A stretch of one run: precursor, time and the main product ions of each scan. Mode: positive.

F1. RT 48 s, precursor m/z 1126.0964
188.070 38
189.071 3
198.083 1
204.147 2
205.097 100
206.098 8
207.113 2
563.956 1
677.998 2
789.981 2
851.908 1
922.008 19
922.998 8
923.055 2

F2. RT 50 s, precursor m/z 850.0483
184.967 4
238.965 5
248.920 7
256.966 4
411.944 5
449.969 5
471.963 5
523.955 5
564.002 4
675.997 18
676.981 4
808.008 100
809.006 13
850.053 35

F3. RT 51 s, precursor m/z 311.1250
123.108 23
136.079 25
164.076 11
165.057 100
182.083 31
202.090 18
211.171 15
248.091 12
249.099 14
266.163 21
269.318 13
271.266 33
294.103 32
296.075 16

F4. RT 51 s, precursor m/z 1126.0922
132.085 3
170.089 1
188.072 59
189.076 8
203.140 7
205.096 100
206.100 22
207.102 4
247.939 2
565.975 2
678.018 2
789.988 5
922.000 31
923.027 5

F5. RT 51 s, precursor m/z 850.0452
185.958 4
248.908 4
299.936 5
321.921 4
411.937 4
543.969 4
563.974 4
655.987 9
661.094 4
675.982 10
676.984 6
807.999 100
809.013 11
850.050 44

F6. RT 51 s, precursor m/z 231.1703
84.049 9
86.098 17
87.098 17
88.110 12
116.068 13
118.080 10
153.037 12
175.143 9
185.116 6
185.166 7
204.973 10
231.172 100

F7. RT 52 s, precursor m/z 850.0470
205.099 5
236.963 5
245.943 7
390.974 5
451.954 5
543.963 7
563.976 8
655.967 12
675.982 17
677.014 5
696.001 6
808.003 100
809.018 23
850.054 57

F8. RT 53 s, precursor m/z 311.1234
95.083 18
136.073 33
147.048 19
163.151 33
165.050 77
167.093 24
182.077 100
186.111 18
236.037 19
245.012 28
271.265 19
294.100 19
309.237 22
311.127 100

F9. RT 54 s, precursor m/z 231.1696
97.990 12
107.088 13
111.123 13
117.062 3
118.084 10
119.088 9
158.084 7
184.118 11
185.164 10
229.218 15
231.167 100

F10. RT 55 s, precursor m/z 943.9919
243.052 6
311.134 8
337.055 7
373.991 5
379.158 9
414.159 7
428.948 6
439.169 5
474.951 5
515.174 6
558.061 5
595.267 4
790.999 8
943.990 100

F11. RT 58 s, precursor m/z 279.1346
111.037 8
136.077 100
145.021 23
167.031 19
185.152 21
191.074 22
200.996 7
233.060 8
233.124 26
263.193 14
277.213 14
279.137 70

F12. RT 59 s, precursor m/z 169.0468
110.055 7
124.074 28
127.074 33
128.017 34
169.047 100

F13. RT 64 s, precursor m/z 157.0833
84.018 18
112.111 12
125.004 25
157.084 100

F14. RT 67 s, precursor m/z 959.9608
188.068 17
226.919 20
227.078 15
238.963 20
272.940 14
301.928 22
501.152 18
573.122 15
586.017 23
624.284 17
625.860 16
659.107 16
957.987 77
959.968 100

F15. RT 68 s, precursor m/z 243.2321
103.074 4
164.117 20
198.017 15
240.085 13
243.235 100

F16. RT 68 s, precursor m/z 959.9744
188.072 91
266.142 37
273.082 48
306.937 40
350.273 41
392.981 41
467.944 50
527.994 32
616.195 64
825.970 40
861.852 38
910.494 50
957.948 71
958.000 100

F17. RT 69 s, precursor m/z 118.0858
118.067 26
118.087 100
118.127 17
118.323 6

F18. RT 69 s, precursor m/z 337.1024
215.076 61
238.117 51
249.094 78
255.156 83
276.168 16
283.061 26
291.063 47
311.184 83
313.144 58
313.910 90
319.291 100

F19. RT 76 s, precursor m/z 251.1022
147.107 9
191.054 11
215.133 8
251.100 100

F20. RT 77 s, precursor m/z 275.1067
91.053 19
152.074 14
166.098 7
184.081 23
275.111 100

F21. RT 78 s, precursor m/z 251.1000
131.076 6
158.077 11
169.117 12
192.097 13
193.107 5
209.118 13
229.052 21
234.090 14
249.225 14
251.103 100

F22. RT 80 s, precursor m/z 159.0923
97.971 16
106.991 13
125.002 27
131.977 14
132.077 20
140.014 11
141.090 13
141.953 8
159.095 100

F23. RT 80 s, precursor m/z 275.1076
93.067 10
125.096 13
159.121 4
167.092 14
180.149 11
202.089 24
249.811 4
253.038 11
257.257 7
259.104 3
270.142 8
272.978 8
275.110 100

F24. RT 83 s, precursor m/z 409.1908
146.059 33
181.060 10
188.072 71
188.972 15
189.078 31
205.098 100
206.106 15
207.098 15
221.152 16
229.068 12
249.064 13
265.070 13
301.175 16
319.156 15

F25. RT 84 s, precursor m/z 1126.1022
159.092 1
188.071 42
189.073 4
205.097 100
206.100 9
207.105 1
677.974 1
789.994 1
922.020 18
923.014 3
924.024 1

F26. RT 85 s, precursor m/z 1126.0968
170.058 2
188.070 41
189.072 4
190.079 1
205.097 100
206.100 11
790.010 1
922.001 23
923.005 5
924.016 1

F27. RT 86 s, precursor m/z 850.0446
144.087 4
227.932 5
228.917 5
324.938 4
338.928 5
359.951 6
451.935 5
583.962 4
655.973 4
675.952 4
676.008 9
808.003 100
809.004 17
850.054 33

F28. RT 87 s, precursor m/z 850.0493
236.957 8
245.932 5
319.938 7
320.918 5
431.953 7
451.939 7
543.960 10
563.963 11
583.973 6
655.987 5
675.981 8
808.000 100
809.003 22
850.043 26

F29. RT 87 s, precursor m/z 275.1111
87.047 21
111.116 11
117.039 8
169.075 7
175.071 11
181.098 12
187.062 13
191.126 10
202.089 17
257.161 14
257.249 12
273.132 7
275.109 100

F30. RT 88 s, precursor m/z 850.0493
155.982 3
224.018 3
248.916 5
278.934 3
299.927 4
368.979 3
460.980 3
483.955 3
563.967 3
675.996 9
808.004 100
808.988 18
810.008 4
850.044 32

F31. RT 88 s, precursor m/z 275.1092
168.080 14
183.100 14
203.134 13
229.104 14
234.997 12
257.244 21
259.103 11
273.090 5
275.110 100

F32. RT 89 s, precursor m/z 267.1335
88.871 16
93.068 65
120.076 36
151.144 90
162.141 47
163.147 38
183.100 100
209.116 54
245.015 15
249.187 81

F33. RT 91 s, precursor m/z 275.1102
101.069 3
162.072 14
183.112 5
184.076 19
184.122 12
202.090 17
229.114 11
229.997 5
233.118 8
275.108 100

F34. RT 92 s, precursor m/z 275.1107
81.075 13
121.100 14
135.117 13
187.167 11
196.072 12
199.059 10
208.055 13
212.968 13
218.112 20
229.113 13
229.161 12
256.141 17
273.261 12
275.110 100

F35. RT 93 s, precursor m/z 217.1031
87.943 13
97.988 9
136.932 12
144.084 28
183.097 17
187.134 20
194.963 13
217.101 100

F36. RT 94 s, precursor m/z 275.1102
140.109 14
159.091 25
212.179 16
215.138 13
230.000 11
237.230 10
251.829 5
255.225 19
258.147 10
275.109 100

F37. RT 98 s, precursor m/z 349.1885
100.076 100
122.027 86
176.064 45
177.101 60
179.056 54
193.069 88
196.059 69
209.993 43
217.082 52
247.110 86
249.162 93
258.258 49
327.155 85
346.149 64

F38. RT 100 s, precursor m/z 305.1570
89.060 24
183.006 19
267.158 19
287.135 17
290.990 22
305.158 100

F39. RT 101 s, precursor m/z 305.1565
120.078 20
138.124 24
155.070 23
174.097 21
225.121 15
243.085 13
271.252 17
286.180 11
303.156 12
303.228 11
305.155 100

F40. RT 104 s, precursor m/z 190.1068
144.106 29
153.095 27
160.032 35
168.968 23
190.109 100

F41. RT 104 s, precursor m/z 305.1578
85.028 24
95.087 14
142.067 5
169.094 12
172.097 10
187.072 9
209.153 12
211.199 4
248.079 12
255.029 13
262.075 9
286.176 14
289.273 11
305.157 100

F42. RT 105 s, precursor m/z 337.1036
102.056 11
129.098 10
130.120 7
136.083 7
137.030 14
176.091 8
185.095 9
189.065 15
229.092 3
296.148 11
301.153 3
321.163 7
335.149 14
337.101 100

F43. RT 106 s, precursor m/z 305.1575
100.020 26
127.115 89
158.096 66
175.069 100
218.103 86
245.122 37
250.011 61
253.173 57
258.130 51
264.986 71
283.910 64

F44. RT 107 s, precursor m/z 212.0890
85.105 100
97.970 88
107.087 92
149.063 59
165.089 53
176.113 54
180.072 47
194.979 65

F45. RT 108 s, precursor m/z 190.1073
115.075 10
118.085 10
144.102 100
144.815 3
172.097 34
173.098 13
190.109 91

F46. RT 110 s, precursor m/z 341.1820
93.046 21
156.076 73
163.079 12
183.098 19
183.113 16
184.126 13
211.107 26
249.104 17
249.150 13
294.181 18
323.133 12
327.203 14
339.250 11
341.180 100

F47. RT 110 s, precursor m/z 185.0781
85.061 24
111.083 21
133.973 15
149.084 5
149.134 21
153.055 13
160.967 15
167.107 20
167.143 11
169.086 16
179.977 17
185.078 100

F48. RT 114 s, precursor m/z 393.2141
133.087 17
136.074 9
167.091 15
170.095 10
190.113 16
224.045 17
234.119 11
247.138 21
277.087 10
329.173 19
347.187 12
355.057 9
391.212 9
393.212 100

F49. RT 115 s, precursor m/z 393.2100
132.101 8
167.028 11
174.091 9
175.970 10
192.096 11
199.107 11
206.100 12
212.089 9
261.163 14
267.137 10
347.240 8
377.316 11
391.158 9
393.211 100

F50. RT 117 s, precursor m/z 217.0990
141.090 5
144.081 40
144.114 3
145.086 9
171.155 11
181.098 11
183.098 17
199.101 9
212.950 6
217.098 100

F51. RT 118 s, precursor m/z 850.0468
299.927 8
319.936 4
359.949 5
391.939 5
431.947 7
543.957 5
563.958 5
655.974 7
675.990 16
676.992 6
693.983 4
807.999 100
808.991 10
850.048 20

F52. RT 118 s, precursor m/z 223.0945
97.968 32
135.080 20
176.072 23
176.125 28
182.983 23
199.059 23
204.088 18
207.140 20
217.024 21
223.091 100

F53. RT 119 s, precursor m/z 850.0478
175.992 8
221.948 4
248.913 5
319.929 8
409.939 4
543.963 13
563.974 8
583.964 4
655.988 9
675.987 11
676.994 5
807.995 100
808.999 22
850.045 51

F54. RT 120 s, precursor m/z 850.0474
227.931 4
245.940 5
281.959 4
299.923 6
368.104 5
451.964 5
543.952 11
563.969 6
655.975 4
675.986 9
808.002 100
809.011 20
810.007 5
850.045 45

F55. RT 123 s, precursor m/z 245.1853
85.029 3
86.099 27
132.031 8
198.128 6
199.184 6
202.136 10
211.137 5
212.105 7
236.046 6
245.182 100

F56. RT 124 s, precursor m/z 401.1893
103.036 11
176.103 11
180.086 9
200.139 12
211.034 9
212.091 100
213.091 9
231.110 13
244.147 9
252.154 10
301.181 8
367.192 9
384.243 9
399.192 10

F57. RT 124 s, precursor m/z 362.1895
83.064 85
110.074 75
115.090 57
144.067 75
163.071 92
172.098 75
181.047 62
188.073 94
201.126 60
211.109 94
229.116 72
247.139 73
345.147 67
360.221 100

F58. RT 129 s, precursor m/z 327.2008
89.063 63
118.083 41
119.049 41
133.087 100
145.083 43
195.125 45
235.091 43
280.172 82
283.174 54
286.289 49
287.152 43
303.144 41
311.128 52
325.270 52

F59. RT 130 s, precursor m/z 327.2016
90.063 9
129.099 10
133.088 8
166.084 8
177.111 8
191.109 8
198.093 8
213.161 8
229.158 15
239.139 9
265.130 18
280.171 9
325.167 9
327.203 100

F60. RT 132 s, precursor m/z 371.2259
130.056 23
133.081 14
177.117 36
197.121 19
229.162 15
239.144 16
256.020 16
256.169 16
265.266 14
284.163 14
288.130 17
324.183 23
327.150 17
371.222 100

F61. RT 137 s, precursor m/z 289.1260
129.105 14
130.049 11
147.121 19
157.097 13
158.065 15
162.024 14
176.092 14
185.051 12
201.116 12
242.171 19
243.121 13
271.126 19
271.164 13
289.130 100

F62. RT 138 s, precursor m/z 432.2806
103.040 7
133.086 15
174.125 8
177.111 7
221.136 13
249.121 8
302.134 15
303.072 7
327.249 8
338.145 9
371.233 9
414.166 8
415.254 100
416.257 42

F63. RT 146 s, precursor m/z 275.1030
125.065 9
131.071 10
156.083 32
158.089 8
158.127 8
159.093 80
160.098 14
168.083 18
183.097 13
184.077 35
202.086 100
240.068 12
258.077 19
275.105 96

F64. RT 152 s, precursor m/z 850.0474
132.083 7
215.103 7
245.014 7
295.131 6
299.927 6
300.976 5
441.982 6
451.942 10
479.174 6
543.964 17
675.975 23
808.000 100
809.015 26
850.049 58

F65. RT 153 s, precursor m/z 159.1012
86.096 34
95.085 11
103.095 18
135.941 12
141.089 15
159.103 100

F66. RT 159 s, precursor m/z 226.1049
93.070 7
123.118 5
125.099 10
133.101 10
133.958 3
156.077 10
170.066 12
171.115 10
173.135 3
191.090 10
191.140 8
197.078 11
209.118 8
226.106 100

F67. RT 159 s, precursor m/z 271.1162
89.058 24
97.102 20
99.082 18
153.093 29
211.204 26
212.065 17
229.216 35
233.075 42
241.160 22
248.029 22
248.229 17
252.128 25
260.084 19
271.116 100

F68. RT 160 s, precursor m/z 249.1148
110.071 9
112.988 4
161.065 5
171.077 3
173.103 3
187.075 7
189.037 4
204.075 9
207.044 12
221.071 6
227.108 14
233.070 15
243.230 3
249.113 100

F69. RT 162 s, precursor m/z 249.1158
89.066 8
94.026 6
147.058 6
187.075 11
189.035 5
203.076 4
205.090 9
207.058 8
215.140 5
219.088 4
227.106 9
231.066 4
233.075 9
249.115 100

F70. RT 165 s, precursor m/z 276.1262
109.104 18
145.019 20
149.068 23
175.099 13
229.997 23
230.123 29
274.196 21
276.124 100

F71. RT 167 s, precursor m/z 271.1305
109.065 13
109.101 11
137.128 11
183.081 13
189.045 19
207.048 10
229.215 25
233.070 29
249.117 27
251.087 16
252.240 14
253.126 13
256.156 13
271.132 100

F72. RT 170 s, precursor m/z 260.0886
120.081 10
142.056 10
153.095 16
166.075 5
179.109 9
183.107 12
204.034 9
207.106 11
226.120 16
243.185 16
244.093 7
258.168 10
260.085 100

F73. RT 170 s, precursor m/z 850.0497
210.153 5
236.962 4
271.933 4
349.999 6
359.951 6
437.249 4
442.983 4
451.958 5
470.286 4
635.957 6
675.982 20
808.000 100
808.999 16
850.050 39

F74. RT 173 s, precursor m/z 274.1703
86.066 100
95.085 67
111.074 92
133.083 95
146.134 34
175.094 44
177.107 54
239.126 51
239.169 49
245.050 55
249.003 39
256.095 43

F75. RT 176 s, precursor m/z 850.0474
207.068 5
245.944 6
265.021 5
299.949 5
468.206 7
483.293 5
563.984 8
607.175 5
675.984 12
676.989 10
683.732 6
808.006 100
809.010 35
850.050 34

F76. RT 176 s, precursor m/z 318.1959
107.082 14
124.082 25
133.085 100
135.112 17
142.085 19
150.058 15
177.114 60
180.109 17
182.047 14
187.108 15
221.140 33
277.093 15
300.075 17
313.896 14

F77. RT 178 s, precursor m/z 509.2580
114.055 3
159.086 3
160.130 4
181.049 23
200.107 3
213.122 4
213.161 4
218.078 5
219.108 4
230.159 5
267.122 3
267.157 28
506.309 8
509.255 100

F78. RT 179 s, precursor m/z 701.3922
175.113 2
182.051 2
185.094 2
197.127 2
262.173 2
412.174 3
443.189 2
509.246 2
697.362 6
698.382 14
699.271 3
699.353 7
699.390 7
701.398 100

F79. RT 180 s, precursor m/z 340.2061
87.042 25
89.060 48
100.024 15
133.084 100
156.077 21
177.114 79
181.086 15
189.038 15
197.172 26
219.146 17
220.173 28
254.161 18
267.173 21
322.201 18

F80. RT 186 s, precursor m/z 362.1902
89.060 71
103.040 13
117.091 15
133.087 36
177.111 100
209.086 15
220.993 14
221.138 36
233.128 13
239.148 15
247.167 15
256.143 15
308.198 15
327.193 14

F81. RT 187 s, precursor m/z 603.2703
154.062 6
167.121 7
209.049 7
227.060 26
239.126 6
245.067 27
263.079 35
319.184 8
358.276 7
375.149 7
413.258 8
415.163 100
416.167 30
433.174 10

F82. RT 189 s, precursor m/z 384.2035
89.056 52
124.079 20
131.068 19
133.087 100
167.107 17
173.083 24
175.105 23
177.112 26
181.061 17
202.107 18
251.130 17
265.170 23
326.023 17
347.181 17

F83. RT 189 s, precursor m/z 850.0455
159.076 4
335.174 5
357.944 5
377.111 5
460.991 4
471.963 6
491.981 5
543.936 5
563.967 8
675.984 15
676.981 7
808.000 100
809.002 21
850.049 51

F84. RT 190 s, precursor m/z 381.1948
103.037 94
147.067 53
175.101 54
177.109 100
183.106 64
199.116 61
220.000 69
221.141 52
250.094 57
250.143 58
311.087 53
311.187 63
325.167 50
379.216 89

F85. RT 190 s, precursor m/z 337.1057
83.020 9
86.095 17
112.086 10
153.052 10
173.060 7
181.134 9
188.144 9
242.187 16
263.145 10
276.172 11
329.215 12
335.177 12
335.205 8
337.103 100

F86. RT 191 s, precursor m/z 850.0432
243.938 6
307.977 5
319.933 7
359.967 8
429.952 8
451.969 6
563.966 10
655.989 6
675.981 16
808.003 100
809.004 35
810.001 6
847.445 10
850.050 33

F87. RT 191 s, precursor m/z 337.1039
193.089 14
203.088 13
205.126 11
220.099 12
237.149 18
241.122 14
266.135 16
277.186 22
277.219 14
278.209 12
311.186 29
314.144 13
321.184 11
337.100 100

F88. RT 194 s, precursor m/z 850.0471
228.910 5
236.962 6
245.939 9
287.169 5
288.020 7
309.220 6
543.956 8
655.961 5
675.969 8
808.006 100
809.004 20
847.453 7
848.460 6
850.049 49

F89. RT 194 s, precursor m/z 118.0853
100.113 24
118.088 100

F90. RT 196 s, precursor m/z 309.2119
107.052 24
125.060 16
132.057 26
139.109 21
145.118 16
147.115 20
172.113 15
238.117 13
245.243 19
247.207 17
266.165 34
282.039 14
291.192 13
309.211 100

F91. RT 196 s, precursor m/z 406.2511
84.046 23
89.062 43
107.072 35
115.086 25
133.086 100
139.049 31
177.094 24
177.116 59
199.099 24
233.081 49
247.100 26
327.207 38
363.045 21
371.233 21

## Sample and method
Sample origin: Homo sapiens
MS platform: maXis
Preparation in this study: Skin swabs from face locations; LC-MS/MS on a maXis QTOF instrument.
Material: facial skin swab
Treatment: Colgate facial cleanser
Time: day 14, 0 hours after use
Data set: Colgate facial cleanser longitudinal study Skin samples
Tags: Facial cleanser, skin, temporal
